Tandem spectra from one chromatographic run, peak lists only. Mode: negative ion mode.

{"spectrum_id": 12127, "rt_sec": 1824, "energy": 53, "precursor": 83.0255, "mzs": [60.0112,70.9492,83.0257], "intensities": [37,32,100]}

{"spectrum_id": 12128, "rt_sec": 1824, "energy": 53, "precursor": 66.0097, "mzs": [60.1002,60.7981,62.8599,66.0097], "intensities": [6,6,6,100]}

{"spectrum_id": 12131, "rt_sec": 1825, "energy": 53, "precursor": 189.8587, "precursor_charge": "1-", "mzs": [59.7576,61.9885,70.5711,76.6016,95.8030,102.6694,109.2823,135.2157,162.5420,165.5782], "intensities": [66,100,66,72,86,77,66,76,81,77]}

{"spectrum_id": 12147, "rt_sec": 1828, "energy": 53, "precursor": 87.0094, "mzs": [55.6841,56.5238], "intensities": [94,100]}

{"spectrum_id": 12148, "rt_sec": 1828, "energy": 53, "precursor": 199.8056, "mzs": [54.7781,59.8423,74.7415,99.9395,139.0506,148.2625,159.4688,164.8376], "intensities": [64,66,69,79,87,70,74,100]}

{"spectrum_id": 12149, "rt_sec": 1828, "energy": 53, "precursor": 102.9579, "mzs": [59.1075,62.5922,62.9531,70.6249], "intensities": [100,96,92,98]}

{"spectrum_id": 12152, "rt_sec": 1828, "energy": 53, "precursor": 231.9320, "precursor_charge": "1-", "mzs": [63.0436,133.1513,177.1217,180.0029,222.8662], "intensities": [89,92,86,88,100]}

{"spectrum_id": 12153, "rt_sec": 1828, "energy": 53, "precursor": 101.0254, "mzs": [55.3429,56.3669,58.2001,80.1029], "intensities": [87,100,92,98]}

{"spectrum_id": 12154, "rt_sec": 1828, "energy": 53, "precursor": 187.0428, "mzs": [62.8428,74.5960,91.9749,115.0222,122.8084,131.4885,160.7153,161.6406,185.4873,187.0428], "intensities": [49,57,100,94,65,53,64,75,55,81]}

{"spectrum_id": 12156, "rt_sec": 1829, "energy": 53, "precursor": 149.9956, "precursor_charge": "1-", "mzs": [54.6945,63.4074,67.4738,68.5573,71.7576,73.0333,85.6847,86.7825,88.2118,91.0707], "intensities": [67,90,80,100,78,76,71,89,88,85]}

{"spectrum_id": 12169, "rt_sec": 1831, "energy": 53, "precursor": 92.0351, "mzs": [77.5155,92.0354], "intensities": [23,100]}

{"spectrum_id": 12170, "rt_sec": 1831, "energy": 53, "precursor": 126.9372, "mzs": [55.7600,56.5021,58.5211,71.5699,71.7011,75.4304,82.9466,91.9744,92.1328], "intensities": [20,20,18,20,20,20,100,26,24]}

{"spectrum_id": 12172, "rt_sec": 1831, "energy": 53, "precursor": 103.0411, "mzs": [56.0119,57.3942,59.4845,77.8279,78.6828,80.6475], "intensities": [78,77,83,100,76,97]}

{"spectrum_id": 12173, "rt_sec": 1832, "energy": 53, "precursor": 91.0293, "mzs": [54.2301,58.5048,60.1349,74.0273,91.0293], "intensities": [70,100,84,82,100]}

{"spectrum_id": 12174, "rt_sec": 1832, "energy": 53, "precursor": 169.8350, "mzs": [69.7815,75.3779,80.5957,91.9507,91.9748,98.2109,134.8668,144.4162], "intensities": [54,50,50,45,54,49,100,50]}

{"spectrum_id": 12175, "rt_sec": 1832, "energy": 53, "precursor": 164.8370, "mzs": [53.9840,91.9962,137.8552,164.8375], "intensities": [73,87,94,100]}

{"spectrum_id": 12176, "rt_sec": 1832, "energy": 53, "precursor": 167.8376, "mzs": [50.6203,66.7445,67.9593,94.7093,95.6162,112.5465,119.5131,132.8688], "intensities": [63,63,69,74,83,83,81,100]}

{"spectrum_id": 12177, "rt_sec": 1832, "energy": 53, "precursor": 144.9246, "mzs": [57.5683,57.9088,70.1817,70.3982,91.9754,99.2439,112.1764], "intensities": [77,95,88,90,100,85,87]}

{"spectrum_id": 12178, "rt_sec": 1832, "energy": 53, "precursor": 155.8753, "mzs": [57.9755,70.9732,74.3699,77.7704], "intensities": [100,76,76,90]}

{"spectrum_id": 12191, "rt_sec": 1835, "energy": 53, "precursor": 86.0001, "mzs": [86.0003], "intensities": [100]}

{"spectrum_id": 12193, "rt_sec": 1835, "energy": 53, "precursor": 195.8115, "mzs": [122.8964,123.8910,160.8435,195.8123], "intensities": [23,22,100,50]}

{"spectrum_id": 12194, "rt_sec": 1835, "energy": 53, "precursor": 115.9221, "mzs": [51.2089,56.6953,75.1915,84.5007,101.6888,112.6182], "intensities": [76,88,100,100,94,73]}

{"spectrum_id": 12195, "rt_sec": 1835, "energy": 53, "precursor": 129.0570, "mzs": [63.5712,65.4209,74.5453,80.6374,84.9438,86.8400,90.7971,92.0771,97.1425], "intensities": [59,59,66,64,100,64,69,66,66]}

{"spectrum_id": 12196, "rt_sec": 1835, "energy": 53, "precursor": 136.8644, "mzs": [84.0942,93.0352,120.9197,136.8640], "intensities": [29,38,38,100]}

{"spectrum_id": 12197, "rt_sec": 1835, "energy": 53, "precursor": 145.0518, "mzs": [55.2460,63.0099,85.0100,87.4261,90.2606], "intensities": [90,77,92,97,100]}

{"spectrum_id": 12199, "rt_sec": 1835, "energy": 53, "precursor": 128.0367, "mzs": [91.9775,128.0379], "intensities": [83,100]}

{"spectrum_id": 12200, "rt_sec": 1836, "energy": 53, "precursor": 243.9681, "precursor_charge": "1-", "mzs": [52.8401,59.2051,73.2248,91.9723,99.9267,100.1462,121.6037,139.0453,173.4114,197.7533], "intensities": [35,29,33,39,100,30,41,32,37,32]}

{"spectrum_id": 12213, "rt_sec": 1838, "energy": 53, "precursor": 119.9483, "mzs": [61.9882,104.1306], "intensities": [100,5]}

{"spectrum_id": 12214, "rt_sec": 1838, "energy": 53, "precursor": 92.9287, "mzs": [82.0323,90.8881,92.9288], "intensities": [61,58,100]}

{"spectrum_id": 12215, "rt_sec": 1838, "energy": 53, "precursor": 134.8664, "mzs": [60.8605,63.1090,64.4008,68.2543,68.6989,99.9270,134.8666], "intensities": [11,13,12,12,11,32,100]}

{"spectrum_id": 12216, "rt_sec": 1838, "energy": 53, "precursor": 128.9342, "mzs": [72.0878,80.9432,84.9441,123.0623], "intensities": [59,63,100,87]}

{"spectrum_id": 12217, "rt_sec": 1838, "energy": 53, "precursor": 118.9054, "mzs": [85.3159,87.2658,90.5864], "intensities": [93,100,78]}

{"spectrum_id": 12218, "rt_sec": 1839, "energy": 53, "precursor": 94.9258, "mzs": [52.3351,53.8252,63.8924,67.6215,91.9743], "intensities": [85,84,86,100,96]}

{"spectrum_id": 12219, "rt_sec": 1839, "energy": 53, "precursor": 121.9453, "mzs": [50.8496,53.5052,56.3389,60.0900,61.9883,67.7824,69.3714,71.3643,98.5822], "intensities": [14,13,14,15,100,16,13,13,15]}

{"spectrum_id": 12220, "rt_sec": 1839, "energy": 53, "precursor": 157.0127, "mzs": [53.3994,58.6449,77.3554,80.9321,84.5185,87.4391,89.0252,129.5612,149.2780,150.2092], "intensities": [42,43,42,45,57,44,100,52,46,44]}

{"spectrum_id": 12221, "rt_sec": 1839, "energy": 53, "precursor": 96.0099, "mzs": [50.0033,68.0142,73.9046,83.0112], "intensities": [86,100,58,60]}

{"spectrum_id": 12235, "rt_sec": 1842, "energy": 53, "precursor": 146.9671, "mzs": [61.9883,65.5352,80.4892,94.9535], "intensities": [100,4,4,4]}

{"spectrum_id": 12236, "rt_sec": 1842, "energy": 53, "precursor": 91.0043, "mzs": [55.5330,64.1201,67.9475,74.8662,79.9239,80.1351,84.3536], "intensities": [86,95,85,91,90,77,100]}

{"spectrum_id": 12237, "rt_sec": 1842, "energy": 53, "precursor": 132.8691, "mzs": [52.9704,66.0084,105.0298,132.8692], "intensities": [17,19,19,100]}

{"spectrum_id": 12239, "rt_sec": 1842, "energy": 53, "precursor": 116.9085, "mzs": [59.7867,77.7090,82.8668,98.8110,99.9268], "intensities": [12,15,14,15,100]}

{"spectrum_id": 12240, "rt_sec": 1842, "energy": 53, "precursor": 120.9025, "mzs": [55.9717,62.0455,78.3024,81.2843,89.7805], "intensities": [98,87,100,81,86]}

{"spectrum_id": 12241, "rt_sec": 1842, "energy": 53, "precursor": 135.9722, "mzs": [52.4806,58.5012,65.2975,67.8150,75.9099,79.9798,86.5294,109.8080,109.9245], "intensities": [58,83,66,66,100,79,97,87,70]}

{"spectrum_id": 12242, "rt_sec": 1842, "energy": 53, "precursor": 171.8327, "mzs": [55.0227,83.0166,84.5841,95.3883,120.9587], "intensities": [68,77,86,81,100]}

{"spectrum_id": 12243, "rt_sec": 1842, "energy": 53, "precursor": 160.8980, "mzs": [82.1147,151.1691], "intensities": [100,99]}

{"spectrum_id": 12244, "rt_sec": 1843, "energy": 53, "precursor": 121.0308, "mzs": [54.3249,54.3839,58.1346,72.3379,83.3438,100.4619,116.4607,121.0312], "intensities": [58,60,62,74,61,73,79,100]}

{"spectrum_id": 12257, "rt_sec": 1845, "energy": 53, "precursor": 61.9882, "mzs": [61.9884], "intensities": [100]}

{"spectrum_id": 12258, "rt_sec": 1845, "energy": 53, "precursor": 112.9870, "mzs": [51.6878,58.8867,63.9273,68.9958,86.4906,105.4365], "intensities": [11,11,11,100,13,12]}

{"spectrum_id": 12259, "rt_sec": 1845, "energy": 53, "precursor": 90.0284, "mzs": [54.1182,90.0285], "intensities": [25,100]}

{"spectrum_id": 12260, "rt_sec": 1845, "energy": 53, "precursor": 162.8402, "mzs": [54.2578,73.9766,78.8580,162.8403], "intensities": [34,38,43,100]}

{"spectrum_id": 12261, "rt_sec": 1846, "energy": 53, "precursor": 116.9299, "mzs": [60.3768,61.8239,68.4350,85.2426,99.9268,116.9301], "intensities": [12,12,14,14,100,77]}

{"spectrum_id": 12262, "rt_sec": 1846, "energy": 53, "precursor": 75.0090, "mzs": [51.5404,59.2574,75.0091], "intensities": [29,28,100]}

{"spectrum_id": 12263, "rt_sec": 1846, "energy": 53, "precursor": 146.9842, "mzs": [61.9884], "intensities": [100]}

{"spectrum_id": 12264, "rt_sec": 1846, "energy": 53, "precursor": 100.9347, "mzs": [54.4063,54.7353,61.8372,66.5835,74.5372,89.1280], "intensities": [71,78,72,100,76,77]}

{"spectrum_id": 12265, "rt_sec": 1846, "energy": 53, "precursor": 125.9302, "mzs": [52.0185,53.6594,58.4215,62.4146,63.3186,66.3805,70.0025,117.5585,123.5945,125.9301], "intensities": [55,52,51,49,56,58,49,56,54,100]}

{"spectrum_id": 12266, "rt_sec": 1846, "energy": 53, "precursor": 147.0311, "mzs": [61.9883], "intensities": [100]}

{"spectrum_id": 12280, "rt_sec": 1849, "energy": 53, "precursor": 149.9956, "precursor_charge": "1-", "mzs": [65.8378,79.7026,81.5899,149.9952], "intensities": [58,60,68,100]}

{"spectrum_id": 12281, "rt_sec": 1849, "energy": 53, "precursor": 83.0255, "mzs": [56.1503,60.6218,64.9993,73.5357,83.0256], "intensities": [33,28,29,34,100]}

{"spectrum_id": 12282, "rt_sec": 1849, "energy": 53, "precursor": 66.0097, "mzs": [64.0797,66.0097], "intensities": [6,100]}

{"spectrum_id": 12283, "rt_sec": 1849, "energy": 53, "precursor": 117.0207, "mzs": [63.9015,73.0298,91.9759,93.9372,99.9269,104.8630], "intensities": [17,30,21,20,100,21]}

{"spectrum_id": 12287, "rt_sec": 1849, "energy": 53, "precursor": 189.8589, "mzs": [65.7949,127.6825], "intensities": [90,100]}

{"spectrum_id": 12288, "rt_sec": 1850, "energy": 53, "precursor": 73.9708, "mzs": [51.8310,61.7743], "intensities": [77,100]}

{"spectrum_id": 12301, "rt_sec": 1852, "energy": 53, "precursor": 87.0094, "mzs": [50.0748,51.4632,57.2905,73.8253,78.5017,80.2329], "intensities": [69,63,81,81,88,100]}

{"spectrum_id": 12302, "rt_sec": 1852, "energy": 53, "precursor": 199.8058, "mzs": [102.0621,103.0771,157.1021,162.8406,164.8370], "intensities": [52,57,53,100,71]}

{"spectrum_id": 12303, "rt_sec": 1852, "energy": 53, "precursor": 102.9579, "mzs": [51.2131,56.9361,64.9918,68.6094], "intensities": [92,80,88,100]}

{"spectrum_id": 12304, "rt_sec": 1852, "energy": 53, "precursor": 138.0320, "mzs": [72.0623,80.3415,104.6180,111.5826], "intensities": [90,88,100,90]}

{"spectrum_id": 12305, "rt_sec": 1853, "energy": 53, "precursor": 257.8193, "mzs": [50.9391,51.4880,54.1940,61.4544,67.0746,136.4693], "intensities": [77,78,100,91,87,100]}

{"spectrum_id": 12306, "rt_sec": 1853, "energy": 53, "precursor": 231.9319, "mzs": [62.7075,70.6132,75.9228,79.9056,83.3496,124.1716,146.5092,159.5471,170.2520,201.8677], "intensities": [66,77,96,78,66,100,70,85,86,82]}

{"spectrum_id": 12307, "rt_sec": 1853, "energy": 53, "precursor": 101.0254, "mzs": [56.1603,70.8197,81.0568,85.5992], "intensities": [82,94,86,100]}

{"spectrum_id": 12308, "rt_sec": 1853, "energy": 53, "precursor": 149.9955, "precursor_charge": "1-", "mzs": [58.5220,87.5306,99.5960,102.3540,116.2027,130.4576], "intensities": [72,82,100,87,92,95]}

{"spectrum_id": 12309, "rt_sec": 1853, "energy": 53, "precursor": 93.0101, "mzs": [57.0107,64.0067,65.0144,65.9987,70.9860,85.0400,93.0102], "intensities": [40,48,73,46,39,59,100]}

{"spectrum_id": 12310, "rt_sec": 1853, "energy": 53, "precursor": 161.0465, "mzs": [119.0987,120.1170,128.0118], "intensities": [79,90,100]}

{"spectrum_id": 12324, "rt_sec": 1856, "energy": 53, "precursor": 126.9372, "mzs": [56.4267,82.9467,90.8159], "intensities": [30,100,28]}

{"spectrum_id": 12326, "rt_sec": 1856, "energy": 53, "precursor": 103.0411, "mzs": [50.1505,56.2288,70.2182,86.1525], "intensities": [76,90,93,100]}

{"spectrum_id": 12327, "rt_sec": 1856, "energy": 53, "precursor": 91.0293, "mzs": [51.8881,54.6720,54.9405,55.5883,89.1307,91.0290], "intensities": [81,82,74,73,99,100]}

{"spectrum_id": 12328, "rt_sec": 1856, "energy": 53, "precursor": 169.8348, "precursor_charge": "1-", "mzs": [54.1434,56.5206,63.3812,84.4183,95.6708,110.7867,134.8668], "intensities": [23,24,26,31,31,30,100]}

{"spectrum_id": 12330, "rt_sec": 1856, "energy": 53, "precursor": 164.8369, "mzs": [57.4590,64.0347,68.7855,114.6512,131.5730,164.8374], "intensities": [72,100,79,83,84,93]}

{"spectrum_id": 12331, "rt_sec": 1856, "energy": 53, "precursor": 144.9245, "mzs": [60.6660,64.3595,71.7979,75.7832,76.2551,85.3128,91.9751,93.7793,125.7009], "intensities": [97,95,80,80,100,92,89,100,91]}

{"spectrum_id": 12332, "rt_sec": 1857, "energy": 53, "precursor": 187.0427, "mzs": [51.5725,60.1926,62.5607,87.2577,98.9862,147.8851], "intensities": [84,86,87,91,97,100]}

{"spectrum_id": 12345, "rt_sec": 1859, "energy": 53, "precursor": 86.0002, "mzs": [50.8740,52.3032,73.3345,77.1262,86.0001], "intensities": [12,13,12,13,100]}

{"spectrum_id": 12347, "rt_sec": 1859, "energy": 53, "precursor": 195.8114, "mzs": [50.1234,61.2647,63.2585,97.1953,160.8432,195.8117], "intensities": [30,27,30,28,100,58]}

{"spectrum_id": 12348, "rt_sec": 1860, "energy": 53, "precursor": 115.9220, "mzs": [50.4221,55.6918,91.6455,91.9741,104.7682,110.6451], "intensities": [67,68,76,100,82,80]}

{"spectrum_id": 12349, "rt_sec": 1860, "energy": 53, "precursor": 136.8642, "mzs": [63.9696,81.9648,93.0355,136.8639], "intensities": [31,34,67,100]}

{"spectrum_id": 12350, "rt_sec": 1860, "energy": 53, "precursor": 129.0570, "mzs": [51.0688,58.5691,58.6241,107.0096], "intensities": [73,74,76,100]}

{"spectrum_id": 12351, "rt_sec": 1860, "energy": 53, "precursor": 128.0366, "mzs": [74.6144,96.2600,107.2461,112.7143,113.1256], "intensities": [79,93,89,100,84]}

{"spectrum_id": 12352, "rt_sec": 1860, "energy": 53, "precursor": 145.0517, "mzs": [56.2827,67.6600,70.0748,73.8193,76.8119,82.3076,83.0509,87.7977,88.6823,90.6919], "intensities": [68,69,69,80,93,87,100,71,74,68]}

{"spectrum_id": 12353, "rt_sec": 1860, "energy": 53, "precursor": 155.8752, "mzs": [52.3557,53.1944,57.9323,57.9755,59.5549,70.7121,116.6566,135.5318], "intensities": [27,29,32,100,29,32,34,36]}

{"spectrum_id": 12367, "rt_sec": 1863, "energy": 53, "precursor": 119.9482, "mzs": [58.8967,61.9883,70.4026,90.3692,94.2535,96.4352], "intensities": [5,100,5,6,6,6]}

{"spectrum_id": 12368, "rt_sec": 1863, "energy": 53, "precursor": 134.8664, "mzs": [80.0641,99.9271,134.8667], "intensities": [13,14,100]}

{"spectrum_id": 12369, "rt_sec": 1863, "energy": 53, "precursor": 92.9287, "mzs": [52.0000,53.1022,63.5057,65.0145,65.1038,73.2744,85.7376,91.3426], "intensities": [53,47,53,100,57,54,64,56]}

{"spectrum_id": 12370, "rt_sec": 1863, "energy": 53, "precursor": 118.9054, "mzs": [54.5588,54.9223,59.1694,65.6798,67.6410,68.9692,83.5434], "intensities": [81,91,90,90,100,85,88]}

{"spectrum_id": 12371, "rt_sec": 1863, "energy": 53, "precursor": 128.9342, "mzs": [61.9466,74.3189,75.4266,75.7438,84.9436,90.3286,115.8813], "intensities": [67,66,67,64,100,77,68]}

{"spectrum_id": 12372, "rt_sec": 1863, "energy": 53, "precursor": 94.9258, "mzs": [63.9317,63.9809,67.0525,69.8951,78.9598,83.0392,86.0427,90.0579,91.9049,94.9258], "intensities": [76,98,75,86,78,76,100,92,78,100]}

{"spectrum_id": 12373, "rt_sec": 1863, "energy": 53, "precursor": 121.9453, "mzs": [50.7234,58.6623,60.6200,61.9883,93.2473,94.2120,97.2509,110.6890,116.9964], "intensities": [11,13,11,100,12,12,13,13,13]}

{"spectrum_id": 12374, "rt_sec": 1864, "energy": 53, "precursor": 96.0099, "mzs": [50.0033,57.8762,67.2345,68.0144,81.4200,85.1848,85.5949], "intensities": [60,51,57,100,60,62,58]}

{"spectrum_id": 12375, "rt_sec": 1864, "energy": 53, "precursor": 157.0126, "mzs": [56.3520,76.6501,79.8676,89.0252,106.2697,111.7726,118.9154], "intensities": [45,64,53,100,57,61,58]}

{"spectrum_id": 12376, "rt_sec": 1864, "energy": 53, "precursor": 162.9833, "mzs": [53.3116,71.6210,72.5539,81.6737,90.3547], "intensities": [78,87,81,89,100]}

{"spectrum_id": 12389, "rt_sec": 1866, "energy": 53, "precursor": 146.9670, "mzs": [61.9882], "intensities": [100]}

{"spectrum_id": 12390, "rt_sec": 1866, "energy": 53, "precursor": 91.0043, "mzs": [54.6188,60.0637], "intensities": [99,100]}

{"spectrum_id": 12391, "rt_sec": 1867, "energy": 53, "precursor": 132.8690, "mzs": [56.1481,82.8761,87.5199,132.8693], "intensities": [10,11,10,100]}

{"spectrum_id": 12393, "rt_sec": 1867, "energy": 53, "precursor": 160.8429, "mzs": [56.4887,57.1532,57.8223,68.6416,92.2325,104.6947,104.8565,140.6483,156.3882,160.8433], "intensities": [27,32,29,31,33,29,32,32,38,100]}

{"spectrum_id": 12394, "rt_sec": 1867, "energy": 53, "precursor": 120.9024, "mzs": [58.7089,59.0190,68.4159,90.4997], "intensities": [86,85,100,92]}

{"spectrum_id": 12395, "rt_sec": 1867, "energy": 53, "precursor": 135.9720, "mzs": [62.8948,76.1712,115.0307,125.7507], "intensities": [83,95,100,96]}

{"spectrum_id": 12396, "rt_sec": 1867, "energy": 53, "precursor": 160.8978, "mzs": [50.6269,51.1055,63.4424,69.0726,142.5448], "intensities": [85,83,75,94,100]}

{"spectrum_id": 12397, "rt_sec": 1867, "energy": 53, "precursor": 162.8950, "mzs": [50.7734,73.8257,91.9764,140.8033], "intensities": [80,83,100,100]}

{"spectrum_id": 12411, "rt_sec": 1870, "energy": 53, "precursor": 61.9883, "mzs": [61.9883], "intensities": [100]}

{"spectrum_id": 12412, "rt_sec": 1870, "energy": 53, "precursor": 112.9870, "mzs": [56.8168,68.2942,68.9957,69.6522,79.5526,91.1839], "intensities": [16,16,100,21,19,18]}

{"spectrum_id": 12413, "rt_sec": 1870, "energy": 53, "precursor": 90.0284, "mzs": [52.9479,58.9890,72.3036,75.3992,90.0286], "intensities": [22,27,22,22,100]}

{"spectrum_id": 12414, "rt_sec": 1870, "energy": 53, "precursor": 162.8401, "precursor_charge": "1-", "mzs": [56.8122,64.8411,81.6391,86.5611,87.0572,88.6863,113.0353,162.8404], "intensities": [29,25,27,27,32,28,29,100]}

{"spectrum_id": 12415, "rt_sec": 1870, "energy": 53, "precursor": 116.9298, "mzs": [61.2566,62.8730,75.0083,80.5037,87.8527,99.9267,116.9302], "intensities": [14,14,16,15,17,100,60]}

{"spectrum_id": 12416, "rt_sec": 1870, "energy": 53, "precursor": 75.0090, "mzs": [66.8066,67.4738,75.0090], "intensities": [24,30,100]}

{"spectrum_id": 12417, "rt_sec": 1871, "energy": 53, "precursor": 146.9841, "mzs": [61.9882], "intensities": [100]}

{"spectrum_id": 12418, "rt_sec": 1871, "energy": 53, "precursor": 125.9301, "mzs": [58.9858,59.9961,74.4782,79.1915,85.0035,99.4176], "intensities": [85,100,79,86,90,95]}

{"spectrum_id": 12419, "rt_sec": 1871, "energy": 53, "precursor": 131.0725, "mzs": [77.4483,78.5183,115.9059,120.1248,124.3867], "intensities": [86,100,93,91,94]}

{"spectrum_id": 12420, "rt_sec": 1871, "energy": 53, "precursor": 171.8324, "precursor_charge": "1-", "mzs": [64.6811,65.8142,72.1170,80.5854,92.4670,164.9321], "intensities": [93,100,99,88,97,92]}

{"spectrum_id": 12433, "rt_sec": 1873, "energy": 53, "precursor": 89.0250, "mzs": [71.0138,87.0091,89.0249], "intensities": [3,2,100]}

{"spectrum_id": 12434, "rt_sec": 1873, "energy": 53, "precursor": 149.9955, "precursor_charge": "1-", "mzs": [110.5348,149.9953], "intensities": [42,100]}

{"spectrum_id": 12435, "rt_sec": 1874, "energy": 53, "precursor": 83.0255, "mzs": [51.0193,78.4804,83.0255], "intensities": [30,42,100]}

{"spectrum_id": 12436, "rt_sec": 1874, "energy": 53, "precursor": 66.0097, "mzs": [66.0097], "intensities": [100]}

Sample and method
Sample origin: Rattus norvegicus
Mass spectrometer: Thermo Q Exactive Orbitrap
Run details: treatment: fluoxetine; dose: 15 mg/kg/day; material: serum; health: chronic social isolation (depression model); time: 3 weeks treatment; group: Chronic social isolation
Project: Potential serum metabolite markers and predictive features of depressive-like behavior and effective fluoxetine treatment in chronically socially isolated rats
